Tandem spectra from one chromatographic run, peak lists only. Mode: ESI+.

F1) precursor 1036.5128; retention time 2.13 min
531.275|100
548.301|53
1036.514|50
397.203|6
547.271|3
119.085|3
411.180|3
307.118|2
263.126|1
489.221|1

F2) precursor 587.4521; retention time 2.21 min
546.357|100
587.448|69
59.062|65
531.125|55
99.095|45
301.147|33
531.104|33
458.799|31
331.239|26
529.259|22
488.239|21
471.117|21
233.074|15
197.113|13
528.258|11
429.253|10
415.029|10

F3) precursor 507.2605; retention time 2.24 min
490.221|100
378.095|54
434.158|37
377.093|26
321.028|15
322.034|10
433.153|8
147.019|5
489.222|3
489.316|2
148.024|1

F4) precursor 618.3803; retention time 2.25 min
618.380|100
88.112|19
559.174|2
558.443|2
531.274|2
616.440|1
616.411|1
576.461|1

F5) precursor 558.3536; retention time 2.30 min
558.357|100
499.285|30
302.214|17
301.212|16
499.240|6
104.106|3
86.098|2
302.152|2
430.255|2
523.470|1
146.978|1
413.198|1
280.139|1
127.109|1
323.235|1
301.140|1
341.300|1
339.298|1
137.128|1

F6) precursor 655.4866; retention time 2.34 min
524.370|100
655.492|62
377.268|61
301.140|46
301.213|31
184.071|7
614.180|7
399.248|5
638.312|5
637.305|4
582.255|3
506.345|3
573.414|3
301.076|3
573.369|2
104.107|2
325.212|2
595.314|2
653.300|2
525.361|2
385.172|1
546.329|1

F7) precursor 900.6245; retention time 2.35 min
546.354|100
840.539|26
644.323|10
487.279|4
737.444|2
541.220|1

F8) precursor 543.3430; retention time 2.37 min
543.346|100
506.363|12
104.107|8
513.806|5
459.225|3
341.309|3
506.294|2
503.250|2
447.217|1
162.946|1
316.952|1
184.073|1
240.099|1
447.291|1
373.195|1
507.374|1
323.232|1
329.201|1
504.814|1
541.612|1
514.307|1
86.098|1

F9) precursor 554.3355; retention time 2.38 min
554.339|100
496.338|78
546.358|61
537.196|37
377.097|28
487.285|24
184.072|19
503.259|15
433.159|13
203.005|13
104.109|10
262.072|9
547.354|8
377.079|7
478.333|6
147.019|4
453.182|4
447.211|4
433.131|4
453.208|2
433.182|2
355.069|2

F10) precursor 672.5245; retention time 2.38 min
672.531|100
459.282|13
465.243|11
613.351|10
568.341|9
489.358|6
655.504|5
133.085|3
177.111|2
89.059|1
655.310|1
371.229|1
544.349|1
221.139|1
467.384|1
309.189|1
546.351|1
614.183|1

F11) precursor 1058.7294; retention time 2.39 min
1058.728|100
1047.743|87
524.372|18
1048.738|14
546.358|9
525.378|2
1055.335|1
506.359|1
487.282|1
547.355|1

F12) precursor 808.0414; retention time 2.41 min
546.355|100
808.038|28
487.282|17
547.358|7
104.106|2
488.285|1

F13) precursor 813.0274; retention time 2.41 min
813.021|100
524.375|15
546.366|7
506.362|4
507.367|4
547.364|4
104.107|3
184.072|3
530.387|3
525.364|3
577.298|2
578.298|2
525.385|2
487.292|2
810.458|1
506.383|1
551.337|1
810.382|1
805.520|1
760.359|1
417.008|1
658.285|1

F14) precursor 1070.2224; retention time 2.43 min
1070.226|100
546.354|97
547.357|51
487.279|19
488.285|7
1067.298|3
104.107|2
627.473|1
628.478|1
538.388|1

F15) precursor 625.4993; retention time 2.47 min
524.370|100
525.380|16
184.072|7
506.362|4
343.202|3
563.311|2
104.107|2
526.378|2
507.362|2
563.339|1

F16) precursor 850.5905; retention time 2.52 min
850.594|100
546.353|45
465.238|11
487.282|7
568.338|5
791.454|1
104.107|1

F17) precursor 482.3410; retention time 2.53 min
341.306|100
464.314|39
310.312|9
421.271|9
235.148|2
155.011|2
331.146|2
62.061|2
480.790|2
216.062|1
465.220|1

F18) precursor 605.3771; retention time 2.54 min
327.225|100
605.382|61
301.141|37
322.214|6
321.212|4
547.367|2
544.208|2
323.205|2
323.222|1
488.289|1
326.202|1
547.330|1

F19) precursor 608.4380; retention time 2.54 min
550.388|100
184.072|13
608.445|12
532.382|6
591.346|4
313.147|2
149.019|2
104.107|2
548.602|2
473.296|2
591.466|2
548.337|2
205.084|1
279.166|1

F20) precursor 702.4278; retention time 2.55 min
661.297|100
660.293|12
643.361|7
519.367|5
184.073|3

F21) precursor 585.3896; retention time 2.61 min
585.393|100
220.177|40
219.174|37
221.180|18
203.140|2
568.369|2
372.237|1
164.113|1
133.089|1
512.293|1
293.136|1

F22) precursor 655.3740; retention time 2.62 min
638.311|100
582.248|29
581.245|10
526.186|9
637.309|6
525.184|4
393.088|2
337.026|2
394.091|2
470.121|2
639.325|2
636.277|1
338.028|1

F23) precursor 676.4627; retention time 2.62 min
616.178|100
184.074|12
557.163|3
617.186|1

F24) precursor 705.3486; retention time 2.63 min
705.343|100
69.046|13
645.336|7
184.073|3
687.448|2
664.279|1
645.307|1
622.319|1
427.283|1
675.272|1
575.441|1
687.431|1
553.281|1

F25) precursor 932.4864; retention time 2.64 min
637.307|100
654.335|77
932.488|27
581.241|9
279.160|2

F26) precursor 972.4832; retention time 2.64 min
637.307|100
654.335|42
972.483|33
638.312|16
581.245|12
655.335|5
582.245|2
525.182|1

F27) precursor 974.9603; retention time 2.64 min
637.306|100
974.965|88
659.289|65
654.329|27
638.310|21
660.294|9
581.247|9
639.310|5
655.339|5
966.453|5
582.250|2
966.949|2
656.341|2
640.345|1

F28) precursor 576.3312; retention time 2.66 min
576.335|100
531.274|98
119.085|28
184.072|10
397.202|10
263.127|9
411.185|7
558.382|5
133.065|4
279.159|4
280.159|3
307.122|3
104.105|2
280.174|2
235.147|2
206.084|1
199.111|1
574.568|1
229.121|1
281.172|1
135.079|1
411.158|1

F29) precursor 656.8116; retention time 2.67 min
637.308|100
639.314|95
656.812|38
640.316|37
583.251|36
581.244|34
654.333|20
582.250|10
584.256|9
525.181|8
527.190|7
638.312|7
526.185|4
648.298|4
337.025|3
616.169|2
338.029|2
394.091|2
393.090|2
339.031|1
471.124|1
469.120|1

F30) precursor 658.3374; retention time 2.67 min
641.318|100
658.343|41
585.254|20
639.315|13
584.260|12
638.311|12
617.181|10
640.315|8
528.191|5
637.302|5
582.247|4
529.195|3
583.242|2
581.245|2
655.335|2
594.147|2
656.338|2
640.346|1
527.179|1
526.172|1
527.221|1
649.794|1

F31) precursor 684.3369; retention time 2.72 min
643.313|100
661.329|15
639.308|5
616.171|4
638.166|4
581.246|4
583.250|3
637.300|3
219.172|2
429.088|2
616.196|2
525.180|2
625.361|1
220.180|1
554.297|1

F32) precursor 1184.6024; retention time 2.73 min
531.275|100
1184.606|58
637.306|13
548.302|11
654.332|7
397.199|5
411.181|3
119.084|2
307.117|2
263.127|1

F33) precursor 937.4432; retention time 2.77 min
937.445|100
659.289|87
301.141|35

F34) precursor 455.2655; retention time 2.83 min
321.211|100
455.265|99
395.248|23
414.269|9
305.194|3
339.222|2
321.812|2
365.239|1
320.198|1
395.195|1
377.217|1
321.172|1

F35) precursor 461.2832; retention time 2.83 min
379.283|100
461.283|77
104.993|10
443.233|3
416.213|3
401.255|3
327.230|3
59.061|2
303.131|2
256.966|2
444.238|2
427.234|1
416.237|1
401.268|1

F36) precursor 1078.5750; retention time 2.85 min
531.274|100
1078.575|33
548.304|10
397.205|5
411.177|3
119.086|2
307.118|1
616.335|1
133.063|1

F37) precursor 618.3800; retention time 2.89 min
88.112|100
531.277|53
560.368|36
559.165|23
501.287|18
616.397|9
88.077|7
382.172|6
184.068|5
560.340|4
562.297|4
545.148|3
133.059|3
484.186|3

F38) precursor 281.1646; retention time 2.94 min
151.027|100
150.025|81
149.022|55
281.164|26
207.092|15
206.088|8
122.031|4
121.026|4
205.084|4
123.031|3
93.033|2
239.149|2
65.047|1

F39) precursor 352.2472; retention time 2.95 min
74.097|100
352.249|50
279.099|5
335.279|4
335.296|4
317.214|2
335.169|2
335.205|2
335.239|2
279.084|2
149.026|2
204.935|1
209.080|1
198.217|1
59.059|1
88.114|1

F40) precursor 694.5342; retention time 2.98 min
579.533|100
694.536|28
184.071|2
616.185|1
407.249|1
253.248|1

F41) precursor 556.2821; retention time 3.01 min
539.259|100
159.079|16
373.103|12
483.194|9
357.071|7
371.103|7
231.078|4
539.146|3
175.013|3
372.100|3
356.072|3
253.129|3
355.070|3
223.060|3
539.414|2
281.054|2
269.000|2
107.050|2
224.065|1
133.065|1
225.056|1
144.056|1

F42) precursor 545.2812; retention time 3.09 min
435.168|100
545.279|48
229.001|27
379.104|10
183.041|10
165.026|4
215.079|1
131.025|1
184.080|1

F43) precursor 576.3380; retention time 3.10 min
531.276|100
576.332|88
119.084|20
280.157|18
397.200|14
263.130|13
279.157|11
281.163|9
149.023|9
307.142|7
150.025|7
151.029|4
119.101|4
517.309|4
261.107|4
411.176|3
133.063|3
88.111|3
184.077|3
279.118|2
472.215|2
206.081|2

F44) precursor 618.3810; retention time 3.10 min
618.375|100
88.112|28
531.272|6
559.175|4
559.152|2
559.196|2
573.336|2
558.165|2
184.071|1
545.154|1
119.086|1
88.075|1
455.330|1
573.319|1
411.183|1
263.132|1
397.200|1
616.218|1
560.165|1
279.168|1
531.297|1
128.953|1

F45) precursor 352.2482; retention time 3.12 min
74.096|100
352.248|54
335.164|3
59.061|3
88.112|3
149.025|2
127.091|2
194.113|2
317.280|2
299.190|2
128.952|2
195.071|1
335.287|1
279.090|1

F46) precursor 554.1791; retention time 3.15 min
371.100|100
355.069|67
184.072|48
223.063|27
420.186|26
185.075|26
281.053|21
536.397|18
267.001|15
537.147|14
513.294|14
186.078|13
478.245|9
496.339|8
297.087|8
419.180|6
207.029|6
341.018|6
59.063|5

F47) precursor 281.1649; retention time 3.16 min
151.028|100
150.026|86
149.022|57
281.165|26
207.092|20
206.087|9
121.029|4
122.031|4
205.082|3
123.033|3
65.041|1
93.038|1

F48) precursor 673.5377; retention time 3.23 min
329.243|100
673.538|65
367.282|20
389.262|7
613.513|1

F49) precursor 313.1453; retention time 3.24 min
149.022|100
91.055|69
205.085|35
239.074|4
195.097|3
295.280|3
59.062|3
181.084|3
170.077|2
65.046|2
212.142|2
197.185|2
165.133|2
121.097|2
271.930|2
185.128|1
121.030|1

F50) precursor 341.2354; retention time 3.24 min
323.225|100
341.236|11
301.143|6
229.037|2
229.048|2
102.095|2
175.021|1
305.139|1

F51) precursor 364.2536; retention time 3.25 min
323.226|100
329.295|52
347.307|36
255.259|7
341.240|4
254.250|4
327.288|3
328.297|3
253.253|3
346.306|2
273.264|1
95.087|1
83.085|1

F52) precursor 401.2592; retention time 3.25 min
323.227|100
383.237|15
383.273|9
59.062|7
383.252|7
383.328|6
341.099|6
341.080|5
88.110|4
157.106|4
384.343|4
383.298|4
186.999|3
123.041|3
172.985|2
343.198|2
327.176|2
229.094|2
365.310|1
343.278|1
327.149|1

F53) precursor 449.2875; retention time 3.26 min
367.283|100
449.288|37
389.264|25
59.063|24
104.992|10
315.227|6
307.246|3
432.341|2
405.259|2
407.270|1
363.223|1
137.016|1

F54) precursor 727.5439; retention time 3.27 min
667.520|100
443.269|23
727.542|12
309.211|11
383.252|5
607.502|4
323.225|3
668.399|2
668.520|2
544.408|1
686.497|1

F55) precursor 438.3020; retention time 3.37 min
421.273|100
169.027|65
438.302|34
113.000|11
378.126|7
397.290|3
285.165|2
149.030|2
338.198|2
393.297|2
239.150|1
261.037|1

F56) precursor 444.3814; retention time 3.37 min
444.380|100
59.061|40
427.377|13
185.117|11
324.224|6
310.216|5
427.344|4
386.321|4
409.334|4
324.238|3
74.098|2
384.255|2
367.272|2
301.142|2
427.403|2
323.234|1
319.301|1
315.255|1
323.218|1
310.198|1

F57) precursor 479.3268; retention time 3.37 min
88.112|100
479.327|82
89.116|30
59.063|22
149.021|5
461.386|4
88.076|4
217.121|3
461.201|3
461.409|3
201.104|3
391.270|3
173.082|3

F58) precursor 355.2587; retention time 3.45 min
355.259|100
279.159|11
149.022|10
128.957|5
338.350|3
296.302|3
295.188|3
184.134|3
205.087|2
254.160|1
166.085|1
147.032|1
98.086|1
186.998|1
145.117|1
123.085|1

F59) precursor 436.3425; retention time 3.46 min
436.343|100
391.281|36
149.023|33
377.137|9
279.161|7
167.032|5
419.319|5
261.045|4
395.091|3
279.148|3
157.093|3
71.087|2
418.176|2
401.230|2
195.120|2
401.203|2
217.052|1
88.111|1
177.110|1
261.153|1
256.972|1
57.072|1

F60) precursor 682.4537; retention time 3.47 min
682.456|100
665.346|26
531.276|14
637.338|10
59.062|8
600.391|5
608.262|3
133.065|3
545.269|3
307.117|3
119.083|3
665.518|3
622.174|3
237.162|2
665.465|2
609.251|2
622.387|2
622.195|1
133.081|1
397.212|1
600.427|1
411.197|1

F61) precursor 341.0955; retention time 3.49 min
341.093|100
117.018|30
99.007|21
267.269|17
214.961|8
215.031|4
71.089|4
278.999|3
151.057|3
229.034|3
153.067|3
229.141|2
229.150|2
247.046|2
59.062|2
229.043|2
57.077|2
222.983|2
152.058|1
123.116|1
109.100|1
324.250|1

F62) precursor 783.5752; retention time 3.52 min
393.298|100
783.578|58
413.268|42
616.170|2
617.193|1

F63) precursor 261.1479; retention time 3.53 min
98.974|100
244.138|41
160.039|33
159.998|33
158.994|33
99.979|33
141.006|21
56.964|7
173.135|6
59.061|3

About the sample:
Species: Mus musculus
Material: plasma
Strain: C57BL/6
Treatment: control diet
Time: 16 weeks of age
Project: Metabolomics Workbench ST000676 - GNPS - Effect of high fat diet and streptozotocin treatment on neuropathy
